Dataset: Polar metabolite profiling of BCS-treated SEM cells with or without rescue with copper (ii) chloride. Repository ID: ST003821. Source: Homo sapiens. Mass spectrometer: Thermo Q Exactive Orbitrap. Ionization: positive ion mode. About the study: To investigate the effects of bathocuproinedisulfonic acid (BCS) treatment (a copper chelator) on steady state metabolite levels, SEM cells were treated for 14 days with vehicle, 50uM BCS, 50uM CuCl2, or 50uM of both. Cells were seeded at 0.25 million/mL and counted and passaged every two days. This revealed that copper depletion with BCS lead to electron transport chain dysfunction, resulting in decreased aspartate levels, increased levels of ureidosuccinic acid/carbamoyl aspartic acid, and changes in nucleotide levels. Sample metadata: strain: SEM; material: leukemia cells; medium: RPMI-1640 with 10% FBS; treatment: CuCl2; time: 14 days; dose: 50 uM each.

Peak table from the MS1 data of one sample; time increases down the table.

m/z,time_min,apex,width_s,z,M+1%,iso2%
301.052,10.65,1.4e5,15,-,-,-
261.121,10.65,1.2e5,18,-,-,-
380.047,10.65,1.1e5,9,-,-,-
269.027,10.65,9.9e4,14,-,-,-
161.056,10.65,9.8e4,17,-,-,-
297.003,10.65,9.7e4,8,-,-,-
170.058,10.65,9.6e4,15,-,-,-
314.107,10.65,9.4e4,20,-,-,-
260.044,10.65,8.8e4,15,-,-,-
204.134,10.65,8.3e4,17,-,-,-
527.158,10.65,7.8e4,23,-,-,-
299.037,10.65,7.5e4,60,-,-,-
405.198,10.65,7.2e4,20,-,-,-
319.160,10.65,7.2e4,8,-,-,-
252.049,10.65,7.1e4,42,-,-,-
306.029,10.65,6.9e4,9,-,-,-
450.340,10.65,6.3e4,27,-,-,-
270.070,10.65,6.1e4,9,-,-,-
230.066,10.67,7.5e5,51,1,11,-
281.029,10.67,6.1e5,9,-,-,-
290.146,10.67,4.5e5,11,-,-,-
248.087,10.67,3.2e5,12,-,-,-
383.115,10.67,2.9e5,9,-,-,-
307.026,10.67,2.9e5,14,-,-,-
391.101,10.67,1.9e5,6,-,-,-
385.002,10.67,1.7e5,12,-,-,-
355.062,10.67,1.1e5,9,-,-,-
198.097,10.67,1.1e5,12,-,-,-
359.013,10.67,1.1e5,18,-,-,-
381.050,10.67,7.9e4,9,-,-,-
145.061,10.67,7.7e4,9,-,-,-
266.173,10.67,6.0e4,18,-,-,-
223.075,10.70,3.9e5,15,-,-,-
317.047,10.70,3.1e5,12,-,-,-
431.078,10.70,1.7e5,18,-,-,-
283.019,10.70,1.6e5,11,-,-,-
302.070,10.70,1.5e5,12,-,-,-
243.026,10.70,1.2e5,11,-,-,-
419.079,10.70,1.1e5,17,-,-,-
398.057,10.70,1.1e5,11,-,-,-
219.027,10.70,9.5e4,9,-,-,-
338.076,10.70,9.2e4,6,-,-,-
413.265,10.70,8.0e4,26,-,-,-
477.084,10.70,6.5e4,6,-,-,-
111.117,10.70,6.2e4,39,-,-,-
262.139,10.72,2.6e5,14,-,-,-
150.998,10.72,2.6e5,21,-,-,-
184.049,10.72,2.5e5,12,-,-,-
245.027,10.72,2.3e5,11,-,-,-
391.085,10.72,1.5e5,48,-,-,-
222.982,10.72,1.4e5,20,-,-,-
271.152,10.72,7.1e4,24,-,-,-
272.038,10.72,6.8e4,8,-,-,-
347.057,10.75,2.8e5,14,-,-,-
304.161,10.75,1.8e5,15,-,-,-
230.027,10.75,1.7e5,12,-,-,-
287.037,10.75,9.9e4,32,-,-,-
342.102,10.75,8.0e4,24,-,-,-
164.085,10.75,7.1e4,30,-,-,-
169.097,10.75,6.3e4,29,-,-,-
868.131,10.77,1.0e5,11,-,-,-
449.089,10.77,8.1e4,32,-,-,-
178.993,10.80,1.9e5,11,-,-,-
283.042,10.80,1.1e5,24,-,-,-
222.040,10.80,9.0e4,9,-,-,-
210.101,10.82,6.9e4,12,-,-,-
142.948,10.85,6.4e4,11,-,-,-
171.005,10.87,1.2e5,12,-,-,-
276.155,10.90,1.3e5,12,-,-,-
389.129,10.90,7.3e4,9,-,-,-
205.082,10.92,1.5e5,14,-,-,-
281.026,10.95,6.0e4,8,-,-,-
273.037,10.97,3.0e5,12,-,-,-
271.042,10.97,2.5e5,9,-,-,-
260.076,10.97,2.5e5,41,-,-,-
204.050,10.97,1.7e5,10,-,-,-
313.029,10.97,1.1e5,12,-,-,-
259.044,10.97,8.2e4,11,-,-,-
359.058,10.97,6.4e4,29,-,-,-
110.071,10.97,6.1e4,27,-,-,-
261.072,11.00,7.7e5,12,-,-,-
252.993,11.00,5.9e5,11,-,-,-
181.008,11.00,4.8e5,9,-,-,-
249.060,11.00,3.9e5,12,-,-,-
482.996,11.00,1.7e5,9,-,-,-
224.076,11.00,1.3e5,36,-,-,-
268.967,11.00,1.2e5,11,-,-,-
412.961,11.00,9.7e4,6,-,-,-
330.028,11.00,7.6e4,44,-,-,-
196.982,11.00,7.5e4,9,-,-,-
162.998,11.00,6.7e4,9,-,-,-
329.097,11.00,6.4e4,8,-,-,-
246.985,11.02,3.2e5,10,-,-,-
276.071,11.02,2.1e5,18,-,-,-
319.063,11.02,2.0e5,36,-,-,-
431.100,11.02,1.8e5,18,-,-,-
338.034,11.02,1.3e5,15,-,-,-
335.058,11.02,1.2e5,10,-,-,-
140.034,11.02,1.1e5,83,-,-,-
185.044,11.02,7.0e4,27,-,-,-
263.076,11.02,6.9e4,16,-,-,-
194.066,11.02,6.8e4,24,-,-,-
192.050,11.02,6.7e4,26,-,-,-
305.047,11.02,6.6e4,26,-,-,-
297.021,11.02,6.0e4,11,-,-,-
210.061,11.05,5.7e5,10,-,-,-
228.050,11.05,5.7e5,9,-,-,-
226.056,11.05,2.8e5,10,-,-,-
274.056,11.05,1.8e5,10,-,-,-
219.050,11.05,1.7e5,10,-,-,-
275.040,11.05,1.3e5,12,-,-,-
611.021,11.05,1.1e5,10,-,-,-
330.102,11.05,8.0e4,9,-,-,-
408.005,11.05,7.9e4,9,-,-,-
219.057,11.05,7.5e4,113,-,-,-
155.034,11.05,6.6e4,23,-,-,-
307.076,11.05,6.5e4,23,-,-,-
187.097,11.05,6.4e4,454,-,-,-
126.091,11.05,6.2e4,19,-,-,-
365.081,11.05,6.1e4,10,-,-,-
589.042,11.07,3.7e5,13,-,-,-
291.082,11.07,2.1e5,19,-,-,-
180.050,11.07,1.0e5,16,-,-,-
282.082,11.07,6.1e4,30,-,-,-
737.990,11.10,6.8e5,13,1,35,20
759.968,11.10,2.1e5,16,1,23,-
426.990,11.10,1.0e5,18,-,-,-
304.050,11.10,6.5e4,23,-,-,-
179.107,11.10,6.0e4,215,-,-,-
422.035,11.12,7.6e5,13,1,11,-
194.085,11.12,1.6e5,21,-,-,-
753.963,11.12,1.6e5,12,-,-,-
567.059,11.12,1.5e5,12,-,-,-
191.066,11.12,1.5e5,16,-,-,-
97.029,11.12,1.2e5,9,-,-,-
260.197,11.12,1.0e5,15,-,-,-
97.027,11.12,6.5e4,12,-,-,-
139.018,11.15,2.1e5,27,-,-,-
547.000,11.15,1.8e5,16,-,-,-
586.974,11.15,1.5e5,15,-,-,-
912.000,11.15,7.5e4,9,-,-,-
611.972,11.15,7.2e4,17,-,-,-
155.070,11.15,6.5e4,184,-,-,-
208.170,11.15,6.0e4,10,-,-,-
589.007,11.17,5.1e5,16,1,33,15
545.950,11.17,2.2e5,15,-,-,-
567.967,11.17,2.2e5,23,-,-,-
97.991,11.17,1.9e5,44,-,-,-
104.107,11.17,1.8e5,19,-,-,-
89.115,11.17,1.7e5,92,-,-,-
239.128,11.17,1.2e5,513,-,-,-
213.094,11.17,7.7e4,19,-,-,-
180.044,11.17,7.6e4,24,-,-,-
284.196,11.17,6.8e4,101,-,-,-
461.206,11.17,6.3e4,226,-,-,-
560.922,11.20,6.0e5,21,1,14,-
551.953,11.20,3.3e5,24,1,28,-
369.098,11.20,9.3e4,9,-,-,-
567.928,11.20,7.7e4,27,-,-,-
254.175,11.20,6.7e4,206,-,-,-
271.152,11.20,6.6e4,45,-,-,-
137.059,11.20,6.2e4,61,-,-,-
601.951,11.22,2.7e5,21,-,-,-
243.026,11.22,1.9e5,12,-,-,-
627.945,11.22,1.5e5,21,-,-,-
589.951,11.22,1.0e5,27,-,-,-
563.920,11.22,6.4e4,15,-,-,-
348.069,11.25,2.9e5,24,-,-,-
582.905,11.25,8.5e4,39,-,-,-
538.084,11.25,7.5e4,8,-,-,-
364.064,11.25,6.4e4,11,-,-,-
247.056,11.25,6.3e4,12,-,-,-
159.040,11.27,2.3e5,11,-,-,-
88.039,11.27,9.7e4,14,-,-,-
270.083,11.27,6.2e4,38,-,-,-
258.061,11.30,2.7e5,15,-,-,-
303.047,11.30,1.7e5,15,1,33,-
294.082,11.30,1.1e5,20,-,-,-
215.007,11.30,9.7e4,9,-,-,-
264.071,11.30,8.7e4,38,-,-,-
706.010,11.30,8.5e4,8,-,-,-
266.088,11.32,1.1e5,57,-,-,-
281.099,11.32,9.0e4,45,-,-,-
317.047,11.35,3.2e5,12,-,-,-
312.092,11.35,1.2e5,15,-,-,-
333.021,11.35,7.4e4,8,-,-,-
206.055,11.35,6.1e4,36,-,-,-
362.118,11.37,7.9e4,12,-,-,-
259.044,11.37,6.3e4,15,-,-,-
375.113,11.40,1.7e5,11,-,-,-
365.067,11.42,2.2e5,12,-,-,-
360.112,11.42,1.8e5,12,-,-,-
307.065,11.42,1.4e5,12,-,-,-
319.112,11.42,9.4e4,11,-,-,-
287.037,11.42,8.7e4,11,-,-,-
248.077,11.42,7.0e4,48,-,-,-
284.098,11.45,9.2e4,54,-,-,-
744.079,11.45,8.0e4,11,-,-,-
245.026,11.45,7.9e4,12,-,-,-
381.041,11.45,7.8e4,14,-,-,-
